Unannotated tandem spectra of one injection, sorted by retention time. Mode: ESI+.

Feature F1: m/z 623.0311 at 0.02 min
# TOP (>70%)
540.0064; 623.0330
# HIGH (30-70%)
477.9874; 558.0181
# MID (10-30%)
475.9936; 455.9853; 393.9692; 413.9756; 415.9729; 541.0067; 331.9518; 351.9606
# LOW (<10%)
457.9825; 559.0211; 353.9556; 329.9615; 269.9392; 395.9667; 478.9777; 289.9435; 125.9923; 287.9485; 204.9768; 291.9403; 311.9503; 373.9575

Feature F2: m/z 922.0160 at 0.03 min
# TOP (>70%)
922.0111
# LOW (<10%)
790.9703; 301.1353; 135.0388

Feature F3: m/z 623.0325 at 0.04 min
# TOP (>70%)
540.0061; 623.0313
# HIGH (30-70%)
477.9892; 558.0170
# MID (10-30%)
393.9692; 475.9931; 455.9876; 413.9769; 415.9696; 331.9528; 351.9633; 541.0103
# LOW (<10%)
457.9838; 289.9427; 287.9464; 329.9578; 559.0081; 125.9942; 204.9765; 291.9408; 290.9287; 395.9683; 373.9666; 247.9297; 478.9792; 333.9489; 353.9498; 267.9389

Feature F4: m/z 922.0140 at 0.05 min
# TOP (>70%)
922.0142
# LOW (<10%)
789.9590; 643.9921

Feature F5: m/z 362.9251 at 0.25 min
# TOP (>70%)
143.0325
# HIGH (30-70%)
244.0790
# MID (10-30%)
203.0611; 184.0917; 214.0076; 112.8972; 104.9936; 181.0130; 169.9841; 221.0190; 185.9571
# LOW (<10%)
125.0162; 134.0288; 347.0832; 140.0678; 245.0860; 244.0049; 110.0511; 360.9734; 305.0645; 114.8961; 146.9926; 173.0363; 236.9907; 104.1056; 123.0173; 180.9057; 176.0476; 208.0644; 246.0942; 199.9683; 148.9860

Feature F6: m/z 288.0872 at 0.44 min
# TOP (>70%)
184.0053
# HIGH (30-70%)
174.0346
# MID (10-30%)
185.0020; 152.0343; 185.9997
# LOW (<10%)
138.0247; 169.9841; 173.9886; 135.0452; 143.0634; 195.1065; 159.0326; 139.0626; 202.0081; 229.0646; 242.9875; 128.0476; 213.0677; 200.0319; 120.0842; 122.0643; 135.0046; 154.0208; 167.1031

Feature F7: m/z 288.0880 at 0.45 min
# TOP (>70%)
184.0054
# HIGH (30-70%)
174.0399
# MID (10-30%)
112.0528; 139.0257; 138.0282
# LOW (<10%)
185.0045; 152.0246; 202.0186; 126.0220; 154.0596; 153.0346; 212.1075; 159.0219; 168.0369; 204.0373; 113.0552; 184.0981; 174.0050; 192.0347; 185.9927; 137.0598; 159.0555; 169.9779; 229.0889; 120.0869; 273.0768; 197.0453

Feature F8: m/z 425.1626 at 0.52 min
# TOP (>70%)
245.0992
# HIGH (30-70%)
203.0510
# MID (10-30%)
246.1038
# LOW (<10%)
251.1738; 244.0725; 365.1059; 127.0505; 245.0261; 247.1015; 201.0776; 205.0744; 366.1068; 165.0625; 262.0894; 204.0552; 201.0453; 263.1064; 247.0780; 184.9779; 234.0664; 248.1089; 192.0988; 242.0965; 176.0744; 202.0657; 240.1496; 140.0426; 151.0253; 165.0341; 200.1004; 221.9955; 243.0768; 148.9266; 175.0419; 185.0205; 191.0508

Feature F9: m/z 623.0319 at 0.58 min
# TOP (>70%)
540.0068; 623.0308
# HIGH (30-70%)
558.0171; 477.9917
# MID (10-30%)
393.9681; 475.9906; 455.9864; 541.0081; 415.9714; 413.9797
# LOW (<10%)
331.9594; 329.9564; 457.9785; 125.9955; 309.9562; 351.9536; 289.9438; 287.9469; 204.9768; 349.9577; 352.9463; 411.9840; 353.9519; 395.9661; 290.9127; 478.9856; 373.9650; 267.9410; 416.9701; 333.9416; 292.9275; 541.9965; 291.9376; 280.0922; 311.9311; 269.9443

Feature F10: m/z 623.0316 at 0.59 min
# TOP (>70%)
540.0040; 623.0348
# HIGH (30-70%)
477.9871; 558.0109
# MID (10-30%)
393.9706; 475.9850; 455.9892; 415.9732; 541.0032; 413.9774; 331.9521; 457.9848
# LOW (<10%)
289.9455; 351.9622; 539.8855; 287.9417; 274.9322; 349.9663; 416.9709; 559.0116; 333.9568; 309.9561; 329.9524; 493.9989; 291.9381; 391.9691; 353.9527; 411.9870; 265.9442; 373.9669; 365.1032; 208.9650; 290.9357; 332.9384; 245.9446; 542.0190

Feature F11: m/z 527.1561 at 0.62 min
# TOP (>70%)
527.1532
# MID (10-30%)
365.1012
# LOW (<10%)
347.1033; 346.0995; 404.1497; 169.9832; 344.0689; 226.0196; 349.0585; 367.0938; 347.0544; 398.0679; 203.0155; 244.0330; 346.0446; 281.0697; 313.0522; 251.0329; 262.1238; 285.0438; 426.9406; 349.9572; 350.1234; 164.9344; 317.0665; 126.0733; 140.0707; 174.0061; 250.1101; 284.0441; 457.0188; 227.9812

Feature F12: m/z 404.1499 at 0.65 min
# TOP (>70%)
404.1503
# MID (10-30%)
242.0985; 287.1127
# LOW (<10%)
203.0493; 169.9837; 104.9959; 226.0236; 181.0068; 137.0424; 334.1236; 195.9907; 333.1151; 126.0232; 214.0186; 153.0597; 275.1329; 112.0896; 225.1265; 167.0479; 243.1039; 247.1148

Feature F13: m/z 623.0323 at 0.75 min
# TOP (>70%)
540.0054; 623.0327
# HIGH (30-70%)
477.9886; 558.0175
# MID (10-30%)
393.9696; 475.9905; 415.9719; 455.9875; 413.9772; 331.9545; 541.0045; 289.9440; 351.9592
# LOW (<10%)
457.9804; 290.9297; 291.9429; 395.9674; 333.9558; 559.0228; 269.9424; 125.9935; 352.9491; 349.9651; 287.9533; 478.9794; 373.9539; 353.9582; 411.9848; 475.9285; 416.9472; 494.0019; 245.9404; 292.9242; 414.9670; 394.9724; 354.9362

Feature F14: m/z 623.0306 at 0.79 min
# TOP (>70%)
623.0311; 540.0065
# HIGH (30-70%)
477.9863
# MID (10-30%)
558.0162; 393.9703; 475.9962; 455.9869; 541.0057; 415.9699; 413.9753; 331.9528
# LOW (<10%)
289.9433; 351.9608; 291.9414; 478.9939; 373.9684; 457.9818; 287.9466; 559.0217; 353.9555; 269.9346; 333.9573; 311.9447; 274.9319; 395.9603; 329.9536; 204.9756

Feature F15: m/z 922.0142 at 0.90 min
# TOP (>70%)
922.0184
# MID (10-30%)
525.0310
# LOW (<10%)
274.0180; 123.0576; 471.9801; 566.1940; 220.0856; 281.1025; 398.1372; 625.0117; 191.1033; 273.9633; 678.0040; 188.0774; 342.1150

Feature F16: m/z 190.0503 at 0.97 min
# TOP (>70%)
162.0573
# MID (10-30%)
144.0466; 163.0588; 116.0489
# LOW (<10%)
118.0705; 146.0603; 134.0615; 164.0557; 188.0730; 161.0639; 145.0688

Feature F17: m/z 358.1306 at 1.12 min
# TOP (>70%)
196.0825
# MID (10-30%)
196.0561; 168.0910; 121.0305
# LOW (<10%)
197.0812; 181.0467; 100.0773; 181.0667; 178.0343; 129.1069; 168.0278; 175.0692; 156.9885; 321.1090; 202.0880; 275.0697; 129.0727; 168.0529; 232.0919

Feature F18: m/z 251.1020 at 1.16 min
# TOP (>70%)
105.0364
# MID (10-30%)
106.0387; 122.0621; 136.0653
# LOW (<10%)
174.0963; 195.1094; 137.0533; 129.0668; 148.0617; 167.1208; 122.0858; 188.0750; 122.0298; 130.0585; 204.0826; 99.0413; 132.0736; 213.1157

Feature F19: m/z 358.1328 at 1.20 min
# TOP (>70%)
196.0813
# MID (10-30%)
168.0930; 197.0917
# LOW (<10%)
121.0284; 198.0846; 174.0612; 140.0986; 182.0742; 114.0983; 163.0873; 139.0436; 179.0304; 200.0644; 140.0664; 197.0471; 162.0473

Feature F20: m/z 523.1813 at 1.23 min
# TOP (>70%)
273.0827
# MID (10-30%)
274.0867; 256.0546
# LOW (<10%)
257.0604; 274.0481; 168.0685; 182.0512; 220.1314; 365.1186

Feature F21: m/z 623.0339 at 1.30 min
# TOP (>70%)
540.0064; 623.0311
# HIGH (30-70%)
477.9888; 558.0190
# MID (10-30%)
393.9692; 475.9922; 455.9868; 415.9685; 331.9539; 413.9789; 541.0127; 351.9626
# LOW (<10%)
289.9426; 395.9677; 353.9543; 457.9797; 269.9369; 333.9510; 290.9302; 478.9894; 287.9470; 125.9930; 391.9723; 204.9729; 291.9422; 311.9398; 349.9686; 373.9644; 559.0223; 267.9402; 371.9687; 329.9571; 245.9389; 414.9711; 456.9919; 352.9492

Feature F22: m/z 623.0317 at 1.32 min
# TOP (>70%)
540.0073; 623.0321
# HIGH (30-70%)
477.9870; 558.0182
# MID (10-30%)
475.9942; 393.9732; 455.9878; 413.9776; 415.9730; 331.9533; 541.0109
# LOW (<10%)
289.9431; 457.9807; 351.9618; 478.9869; 125.9945; 353.9498; 287.9444; 290.9305; 292.9184; 539.8815; 559.0198; 333.9504; 391.9774; 311.9488; 494.0020; 269.9319; 411.9782; 416.9586; 352.9405

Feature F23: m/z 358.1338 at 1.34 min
# TOP (>70%)
196.0840
# MID (10-30%)
197.0881; 168.0923
# LOW (<10%)
105.0352; 181.0611; 140.0975; 196.0252; 215.0632; 198.0775; 223.0419; 233.1030; 176.0618; 327.0792; 342.1282; 288.1051; 262.1511; 216.1098; 179.0511; 214.0713; 197.0437; 326.0261

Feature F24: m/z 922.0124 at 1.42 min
# TOP (>70%)
922.0123
# MID (10-30%)
273.0835
# LOW (<10%)
272.0778; 294.0769; 410.0986; 646.1813; 399.0157; 749.1093

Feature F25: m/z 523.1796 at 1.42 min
# TOP (>70%)
273.0841
# HIGH (30-70%)
272.0919
# MID (10-30%)
274.0841
# LOW (<10%)
256.0568; 186.0209; 275.0923; 184.0826; 152.0387; 255.0661; 123.0386; 230.0768; 204.0290; 250.1132; 190.0485; 346.0876; 229.0899; 207.1203; 343.0163; 152.0887; 157.9301

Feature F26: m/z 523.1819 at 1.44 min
# TOP (>70%)
273.0844
# HIGH (30-70%)
272.0925
# MID (10-30%)
274.0865
# LOW (<10%)
256.0595; 186.0233; 257.0595; 230.0948; 184.0791; 275.0906; 123.0560; 228.0611; 276.1075

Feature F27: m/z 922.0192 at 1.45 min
# TOP (>70%)
922.0110
# LOW (<10%)
273.0692; 294.0775; 425.0694; 789.9860; 467.0533; 310.0638; 554.0714; 217.0883

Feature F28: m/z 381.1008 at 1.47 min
# TOP (>70%)
202.0496
# MID (10-30%)
203.0489; 155.0863
# LOW (<10%)
164.0393; 231.0791; 115.0877; 247.1137; 204.0952; 155.0669; 188.0733; 132.0618; 160.0670; 147.0472; 144.0484; 247.0746; 176.1030; 251.0991; 122.0307

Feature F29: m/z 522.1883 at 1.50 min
# TOP (>70%)
273.0852; 272.0922
# MID (10-30%)
274.0889; 186.0197; 256.0607
# LOW (<10%)
123.0538; 152.0263; 188.0146; 228.0635; 184.0856; 275.0858; 275.0613; 257.0507

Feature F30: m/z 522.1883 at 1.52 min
# TOP (>70%)
273.0852; 272.0927
# MID (10-30%)
274.0874; 186.0208
# LOW (<10%)
256.0587; 123.0566; 152.0349; 184.0771; 230.0797; 275.0888; 257.0625; 255.0788

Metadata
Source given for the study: animalia
Mass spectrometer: maXis
Preparation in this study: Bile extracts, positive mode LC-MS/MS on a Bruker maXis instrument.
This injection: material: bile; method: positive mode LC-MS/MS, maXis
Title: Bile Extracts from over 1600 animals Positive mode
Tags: Bile Acids, Animals, Bile Salts
Accession: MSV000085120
